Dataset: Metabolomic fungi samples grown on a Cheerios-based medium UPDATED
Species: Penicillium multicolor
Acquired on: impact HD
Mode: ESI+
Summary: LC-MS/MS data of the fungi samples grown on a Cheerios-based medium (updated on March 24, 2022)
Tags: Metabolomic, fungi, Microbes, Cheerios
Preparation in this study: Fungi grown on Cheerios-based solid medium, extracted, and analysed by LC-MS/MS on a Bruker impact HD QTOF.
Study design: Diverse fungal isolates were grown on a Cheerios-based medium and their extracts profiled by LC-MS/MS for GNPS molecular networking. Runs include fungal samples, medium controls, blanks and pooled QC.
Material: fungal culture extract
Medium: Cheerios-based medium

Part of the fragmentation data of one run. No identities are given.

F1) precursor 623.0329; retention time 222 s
strong (>30%): 477.9887 540.0057 623.0332
medium (5-30%): 231.0286 325.0338 331.9532 343.0474 344.0467 351.9602 393.9725 413.9770 415.9721 455.9863 475.9901 541.0094 558.0177 561.1035
weak (<5%): 206.9691 333.9470 352.9432 371.9683 391.9739 457.9837

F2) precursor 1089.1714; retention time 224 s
strong (>30%): 529.0770 561.1030 562.1060
medium (5-30%): 530.0796 546.0804 563.1096 583.0830
weak (<5%): 511.0676 531.0825 543.0856 547.0800 584.0869

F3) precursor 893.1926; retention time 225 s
strong (>30%): 561.1031 562.1063
medium (5-30%): 529.0786 546.0776 563.1124
weak (<5%): 209.0442 530.0843 543.0917 547.0825

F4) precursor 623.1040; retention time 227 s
strong (>30%): 477.9886 531.0928 540.0057 559.0869
medium (5-30%): 231.0292 263.0556 325.0331 331.9511 343.0443 351.9574 393.9700 413.9751 415.9730 455.9888 457.9816 475.9921 485.0842 488.0766 503.0965 516.0665 532.0970 533.0935 541.0062 558.0167 560.0901 573.1055 591.1163 592.1148

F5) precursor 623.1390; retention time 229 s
strong (>30%): 477.9890 531.0933 532.0947 540.0062 559.0864
medium (5-30%): 263.0535 331.9542 351.9632 393.9719 413.9785 415.9718 455.9862 457.9836 475.9941 485.0867 488.0736 489.0786 503.0976 513.0791 516.0659 527.0596 541.0071 558.0165 560.0908 573.0985 591.1143 592.1191
weak (<5%): 541.0713

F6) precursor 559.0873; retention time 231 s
strong (>30%): 488.0741 544.0619 545.0673 546.0768 559.0854
medium (5-30%): 123.0406 209.0790 455.0702 470.0609 471.0701 472.0780 485.0816 489.0791 490.0842 498.0630 499.0646 500.0701 513.0848 515.0986 526.0482 527.0595 528.0654 529.0789 530.0824 531.0948 541.0789 543.0860 547.0828

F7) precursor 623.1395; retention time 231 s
strong (>30%): 477.9882 540.0049
medium (5-30%): 289.9406 331.9523 351.9635 393.9711 413.9752 415.9702 455.9857 475.9946 531.0978 541.0059 558.0164 559.0875
weak (<5%): 125.9900 263.0548 269.9373 559.0167

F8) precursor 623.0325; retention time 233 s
strong (>30%): 477.9868 540.0068 558.0158 623.0320
medium (5-30%): 289.9453 290.9250 331.9525 351.9620 393.9696 413.9782 415.9711 455.9892 475.9922 541.0056 575.1166
weak (<5%): 125.9900 263.0574 353.9548 371.9719 478.9828 559.0229

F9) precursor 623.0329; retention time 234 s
strong (>30%): 477.9897 540.0059 623.0320
medium (5-30%): 263.0549 331.9558 351.9593 393.9709 413.9738 415.9732 455.9861 457.9822 475.9938 541.0084 558.0157
weak (<5%): 289.9395 290.9273 311.9473 333.9461 478.9890 559.0240

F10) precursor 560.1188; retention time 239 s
strong (>30%): 483.0949 511.0898 529.1005 530.1041
medium (5-30%): 468.0717 482.0870 484.0985 496.0670 497.0698 510.0818 512.0944 513.0945 528.0923 531.1057 542.1082 560.1197
weak (<5%): 464.0755 465.0829 466.0895 469.0757 478.0561 485.0995 493.0789 494.0850 527.0850 543.1124 545.0975

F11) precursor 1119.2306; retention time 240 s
strong (>30%): 529.1001 560.1187 561.1218
medium (5-30%): 528.0923 530.1041 531.1066 562.1253
weak (<5%): 511.0899 512.0955 542.1100

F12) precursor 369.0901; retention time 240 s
strong (>30%): 132.0433
medium (5-30%): 131.0353 133.0475 150.0542 160.0385 161.0447 293.0931 294.1009 319.0689
weak (<5%): 105.0539 121.0624 123.0411 123.0790 137.0949 139.0736 144.0441 166.0323 178.0520 187.0502 291.0775 292.0837 295.1013 303.0746 320.0818 322.0981

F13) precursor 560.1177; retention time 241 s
strong (>30%): 483.0945 511.0900 512.0936 513.0846 529.1000 530.1038
medium (5-30%): 465.0845 467.0757 468.0714 469.0891 482.0863 484.0987 485.0899 495.0743 496.0673 497.0762 510.0822 514.0847 515.0922 528.0925 531.0970 541.0779 542.1092 560.1160
weak (<5%): 457.0910 532.0950 543.0920 545.0904

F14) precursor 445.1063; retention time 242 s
strong (>30%): 132.0432 160.0386 291.0763 319.0702
medium (5-30%): 95.0486 131.0369 133.0471 148.0392 150.0535 161.0424 178.0496 253.0621 253.0968 254.0670 263.0824 265.0603 266.0698 271.2060 281.0931 292.0800 308.0774 309.0862 310.0934 320.0748 337.0819
weak (<5%): 134.0593 161.0236 264.0853

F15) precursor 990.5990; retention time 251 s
strong (>30%): 338.2075 551.3192 636.3730 637.3730 735.4406 736.4431 820.4932 821.4955 905.5452
medium (5-30%): 140.0685 239.1372 299.1680 310.2133 339.2072 398.2393 466.2659 467.2745 552.3217 638.3870 737.4480 822.4996 906.5497 907.5554 990.5993
weak (<5%): 211.1435 409.2418 483.2923 561.1022

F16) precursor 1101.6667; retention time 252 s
strong (>30%): 636.3686 735.4391 820.4972 1101.6687
medium (5-30%): 72.0808 338.2039 466.2694 531.2565 551.3197 637.3770 736.4459 821.4982 822.4966 905.5495 906.5539 990.5986 991.6086
weak (<5%): 197.0775 208.1035 211.0955 239.1358 484.2881 515.1025 537.0886 552.3101 561.1121 638.3732 737.4438

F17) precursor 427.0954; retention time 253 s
strong (>30%): 132.0435 160.0387 319.0711
medium (5-30%): 131.0360 133.0480 150.0542 161.0440 263.0812 264.0881 291.0769 292.0828 293.0895 309.0879 320.0772 337.0821 357.0906
weak (<5%): 178.0487 235.0851 282.0988 290.0681 310.0940 318.0631 321.0831 338.0889 367.0733

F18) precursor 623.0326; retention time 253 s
strong (>30%): 540.0049 623.0330
medium (5-30%): 331.9544 393.9709 413.9743 415.9730 455.9847 457.9793 475.9925 477.9886 541.0090 558.0150
weak (<5%): 134.0585 289.9431 333.9492 351.9609

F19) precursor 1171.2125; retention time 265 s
strong (>30%): 597.1010 598.1031
medium (5-30%): 575.1182 576.1223 599.1065
weak (<5%): 577.1242 594.0945 594.5961

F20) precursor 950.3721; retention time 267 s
strong (>30%): 376.2596 575.1189
medium (5-30%): 377.2626 398.2439 560.0965 576.1253 577.1295 597.1021 598.0996
weak (<5%): 99.0414 179.1091 195.0984 237.1092 293.1780 318.2983 377.1996 378.2640 380.2029 381.2097 394.2700 561.1005 599.1134

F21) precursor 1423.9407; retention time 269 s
strong (>30%): 1423.9409
weak (<5%): 573.0965

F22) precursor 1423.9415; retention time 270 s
strong (>30%): 1423.9425
medium (5-30%): 573.1063 575.1178
weak (<5%): 123.0399 197.0777 543.0833 544.0947 574.1070 576.1268 577.1301 597.0997 1171.1597

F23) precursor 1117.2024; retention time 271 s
strong (>30%): 543.0927 544.0959 573.1026
medium (5-30%): 545.0994 558.0790 574.1058 575.1136
weak (<5%): 559.0806 576.1242 597.0986

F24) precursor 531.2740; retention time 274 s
strong (>30%): 119.0847
medium (5-30%): 120.0876 133.0643 135.0786 263.1269 511.0650
weak (<5%): 83.0483 85.0289 91.0518 97.0628 107.0840 111.0433 123.0420 123.0797 129.0539 151.0744 264.1282 465.0593 529.0779

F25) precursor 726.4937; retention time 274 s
strong (>30%): 294.2793
medium (5-30%): 276.2681 295.2821 312.2898 437.1935 438.1991
weak (<5%): 86.0582 119.0854 123.0413 135.0787 137.0580 147.1150 163.0723 181.0814 209.0791 237.1086 251.1277 253.1027 259.2426 267.1222 277.2536 283.1148 311.1437 313.1556 313.2948 367.1688 423.1990 439.2024

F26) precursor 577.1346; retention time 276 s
strong (>30%): 543.0940 544.0953 560.0972 575.1187
medium (5-30%): 123.0808 137.0933 489.0863 497.0899 499.0655 499.0993 500.0752 513.0874 514.0814 515.1033 516.1028 517.0750 527.0993 528.0950 529.1063 530.0873 532.1056 539.0897 545.1102 546.0955 557.1105 559.1272 561.1006 577.1329

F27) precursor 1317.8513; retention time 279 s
strong (>30%): 636.3698 735.4382 736.4427 820.4901 821.4956 905.5443 906.5488 990.5964 991.5997 1101.6689 1102.6732
medium (5-30%): 338.2058 339.2066 466.2678 467.2718 551.3198 552.3171 637.3793 737.4469 822.4985 907.5422 992.5996 1103.6678 1104.6698
weak (<5%): 197.0804 398.2377 638.3770 993.6014

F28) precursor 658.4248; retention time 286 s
strong (>30%): 137.0562 140.0692 211.1424 239.1361 338.2058 594.3630 658.4250
medium (5-30%): 72.0800 123.0400 123.0790 185.0984 209.0781 253.1024 299.1714 310.2107 326.2415 339.2104 360.1897 398.2397 410.2377 435.3636 483.2945 509.3104 551.3234 568.3452 595.3656 614.4312 653.4047

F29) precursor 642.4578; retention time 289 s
strong (>30%): 236.1493 498.3791 642.4589
medium (5-30%): 137.0566 209.0792 237.1519 480.3701 481.3696 499.3823 500.3888
weak (<5%): 113.0588 123.0427 123.0792 131.0704 139.0734 144.1013 164.0788 165.0517 179.0677 179.1045 181.0856 193.0853 197.0778 223.0906 312.2590 327.1361 329.1583 362.2961

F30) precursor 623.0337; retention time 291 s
strong (>30%): 477.9885 540.0062 552.1021 558.0176 583.1204 623.0321
medium (5-30%): 123.0399 123.0804 195.0648 281.0979 291.9402 331.9540 351.9612 367.1339 393.9720 413.9784 415.9738 453.1697 455.9851 457.9821 475.9913 535.0986 539.2082 541.0096 553.1061 554.1110 565.1103 584.1240

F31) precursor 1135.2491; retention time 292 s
strong (>30%): 561.1394
medium (5-30%): 529.1091 543.1342 557.1117 562.1441 563.1494 575.1183 576.1174
weak (<5%): 99.0427 123.0775 131.0689 157.0844 164.0821 177.0878 196.1050 243.1238 265.1032 291.1552 309.1593 339.1462 353.1558 530.1242 544.0956 544.1382 545.1069 558.1219 577.1073 597.1021

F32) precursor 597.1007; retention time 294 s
strong (>30%): 566.0787 567.0844
medium (5-30%): 97.0655 99.0401 109.0656 123.0400 123.0811 153.0525 181.0822 197.0818 209.0791 221.1149 237.1080 251.1243 253.1069 267.1175 293.1330 295.1487 311.1453 325.1659 349.2313 548.0683 549.0803 568.0894 579.0874 580.1021 595.2707 597.0984

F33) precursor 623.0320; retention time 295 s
strong (>30%): 477.9897 540.0054 623.0330
medium (5-30%): 123.0803 331.9551 351.9615 393.9713 413.9765 415.9748 455.9840 457.9845 475.9940 541.0085 558.0178
weak (<5%): 181.0831 287.9448 289.9421 311.9504 323.1450 333.9529 352.9463 411.9809 559.0148 602.0199

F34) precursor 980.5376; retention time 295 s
strong (>30%): 320.1591 334.1760 346.1755 360.1925 445.2451
medium (5-30%): 199.1078 231.1489 259.1445 318.1814 335.1789 347.1788 376.1857 397.2425 446.2464 468.2790 502.2664 516.2815 542.2988 543.3018 558.2925 622.3528 638.3848 640.3721 756.4314 841.4813 842.4862 912.5227 913.5188

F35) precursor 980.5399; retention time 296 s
strong (>30%): 320.1607 334.1762 346.1783 445.2444 638.3853
medium (5-30%): 199.1073 217.1337 277.1172 318.1816 321.1644 335.1806 347.1781 360.1899 376.1865 397.2456 446.2464 468.2825 502.2664 516.2831 539.3151 542.2971 558.2914 622.3605 639.3919 756.4313 841.4825 842.4910 912.5162

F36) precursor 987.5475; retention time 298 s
strong (>30%): 334.1758 346.1754 360.1919 445.2453
medium (5-30%): 199.1063 231.1491 259.1440 318.1816 335.1791 347.1809 361.1979 397.2439 446.2474 457.2408 468.2793 516.2829 517.2838 542.2999 543.3049 617.3301 636.3733 637.3739 654.3839 756.4280 841.4825 842.4841 912.5179 913.5186

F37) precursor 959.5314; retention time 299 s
strong (>30%): 286.1746 346.1752 445.2450 542.2958
medium (5-30%): 137.0561 199.1075 253.1025 263.1413 277.1541 287.1791 300.1932 334.1776 347.1768 360.1902 362.1691 397.2458 431.2307 446.2527 461.2401 468.2802 490.2637 624.3688 638.3873 756.4393 757.4353 841.4834 849.4434 912.5195

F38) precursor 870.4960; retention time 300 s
strong (>30%): 199.1069 346.1759 445.2444 624.3723
medium (5-30%): 120.0806 130.0852 183.1116 261.1230 312.1916 313.1879 318.1813 347.1800 360.1919 361.1943 397.2444 446.2486 468.2828 539.3188 540.3242 542.3011 587.3168 588.3207 625.3743 672.3748 756.4326 841.4852 842.4843
weak (<5%): 543.3038

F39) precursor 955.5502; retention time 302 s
strong (>30%): 263.1398 277.1550 346.1758 445.2448 446.2486
medium (5-30%): 199.1075 264.1439 286.1767 318.1817 320.1603 347.1777 360.1916 376.1878 397.2449 443.2290 468.2816 502.2703 528.2848 539.3201 542.2984 624.3727 638.3870 639.3901 756.4250 757.4308 841.4796 842.4831 912.5179

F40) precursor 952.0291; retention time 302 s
strong (>30%): 263.1385 277.1541 346.1762 445.2442 638.3858
medium (5-30%): 199.1076 264.1435 278.1576 286.1749 300.1913 318.1802 347.1801 360.1923 361.1934 376.1865 397.2434 446.2480 461.2377 468.2823 539.3218 542.2996 558.2938 639.3888 756.4294 757.4360 841.4856 842.4838 912.5170

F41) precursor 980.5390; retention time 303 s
strong (>30%): 334.1758 346.1758 376.1857 445.2449 558.2935
medium (5-30%): 199.1073 231.1492 259.1440 277.1164 318.1804 335.1786 347.1790 377.1919 397.2448 446.2468 461.2386 468.2839 473.2387 516.2823 517.2826 539.3198 559.2961 624.3704 625.3725 756.4297 841.4840 842.4825 912.5206

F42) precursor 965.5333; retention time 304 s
strong (>30%): 320.1607 346.1756 445.2433 528.2832
medium (5-30%): 199.1066 245.1288 261.1236 277.1537 318.1814 321.1633 334.1753 347.1796 360.1913 397.2454 443.2287 446.2468 468.2808 502.2657 539.3154 542.2984 543.3005 587.3220 638.3861 639.3901 756.4274 841.4821 842.4840 912.5188

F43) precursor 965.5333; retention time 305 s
strong (>30%): 320.1607 346.1759 360.1918 445.2448 542.2972 624.3728
medium (5-30%): 199.1072 217.1330 245.1277 261.1228 318.1805 321.1633 347.1799 361.1944 397.2448 446.2476 457.2442 468.2810 502.2668 539.3176 543.2999 587.3176 625.3751 756.4295 841.4839 842.4861 861.4528 912.5226

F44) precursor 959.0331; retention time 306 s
strong (>30%): 300.1931 320.1602 346.1762 360.1918 445.2444 542.2985
medium (5-30%): 120.0805 199.1076 261.1222 277.1553 334.1766 347.1778 397.2444 431.2286 432.2373 446.2476 457.2460 468.2845 502.2689 504.2807 528.2822 624.3719 638.3853 756.4275 827.4675 841.4846 849.4465 912.5178

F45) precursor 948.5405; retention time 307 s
strong (>30%): 300.1915 346.1762 445.2453 528.2817 624.3729
medium (5-30%): 197.1641 199.1059 263.1382 277.1550 301.1950 312.1896 318.1791 347.1790 397.2449 443.2297 446.2469 468.2807 482.2957 529.2841 539.3186 638.3849 756.4258 757.4348 812.4008 827.4687 841.4819 842.4835 912.5241

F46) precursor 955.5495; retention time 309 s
strong (>30%): 300.1920 346.1760 360.1918 445.2450 542.2975 624.3716 841.4828
medium (5-30%): 197.1648 199.1073 225.1598 261.1229 301.1949 318.1816 347.1783 361.1949 397.2448 446.2478 457.2444 468.2823 482.2979 539.3196 543.3013 587.3187 625.3760 756.4302 757.4321 842.4864 912.5212

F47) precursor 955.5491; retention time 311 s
strong (>30%): 300.1918 346.1763 360.1915 445.2448 542.2983 624.3721 841.4834
medium (5-30%): 197.1637 199.1073 225.1596 261.1236 277.1553 301.1947 318.1802 347.1802 361.1950 397.2460 446.2475 457.2458 482.2977 539.3192 543.3004 587.3182 625.3757 756.4291 757.4317 842.4868 912.5194

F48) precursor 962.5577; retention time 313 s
strong (>30%): 300.1919 346.1763 360.1921 445.2447 542.2980 638.3873
medium (5-30%): 199.1075 261.1234 301.1951 312.1912 318.1817 334.1757 347.1793 361.1950 397.2444 443.2284 446.2473 457.2446 482.2979 528.2823 539.3186 543.2996 624.3712 639.3915 756.4291 841.4833 842.4849 912.5198

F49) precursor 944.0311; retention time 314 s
strong (>30%): 263.1390 346.1763 445.2452 638.3880
medium (5-30%): 199.1071 264.1423 318.1817 347.1791 360.1921 397.2455 446.2477 539.3192 542.2983 601.3354 639.3909 756.4308 841.4828 842.4856 912.5217
weak (<5%): 120.0803 261.1235 312.1919 361.1959 457.2442 468.2815 543.3014 686.3895 757.4346

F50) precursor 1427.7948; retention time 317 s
strong (>30%): 346.1759 445.2444 841.4830 1068.6104
medium (5-30%): 312.1912 347.1797 397.2447 398.2480 446.2476 468.2809 539.3192 624.3727 625.3746 756.4295 757.4323 842.4844 912.5192 913.5228 983.5551 984.5597 1069.6135 1070.6139
weak (<5%): 199.1072 447.2525 540.3213 671.3779 843.4911 985.5640

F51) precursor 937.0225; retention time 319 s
strong (>30%): 277.1548 346.1782 431.2274 445.2455 624.3734
medium (5-30%): 120.0795 199.1051 243.1702 261.1237 278.1568 304.1661 332.1579 333.1631 347.1768 360.1903 397.2432 432.2329 446.2491 457.2448 459.2603 539.3160 542.2966 543.2983 625.3740 742.4116 827.4675 828.4700 841.4882
